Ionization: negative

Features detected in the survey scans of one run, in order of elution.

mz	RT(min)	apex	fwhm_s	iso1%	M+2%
104.926	19.35	4.1e0	3	-	-
210.951	19.36	8.1e0	5	-	-
115.915	19.36	5.1e0	3	-	-
152.890	19.36	7.1e0	4	-	-
146.942	19.37	1.8e1	3	-	-
161.896	19.37	7.1e0	5	-	-
145.932	19.39	1.0e1	5	-	-
218.873	19.41	8.1e0	5	-	-
101.927	19.41	3.0e0	3	-	-
178.975	19.42	1.2e1	4	-	-
138.012	19.42	2.0e0	4	-	-
206.973	19.42	2.2e1	9	-	-
159.896	19.43	9.1e0	4	-	-
469.775	19.44	5.1e0	4	-	-
173.866	19.45	1.1e1	4	-	-
158.893	19.45	9.0e0	4	-	-
101.943	19.45	5.1e0	4	-	-
210.943	19.47	4.1e0	4	-	-
142.893	19.47	3.0e0	3	-	-
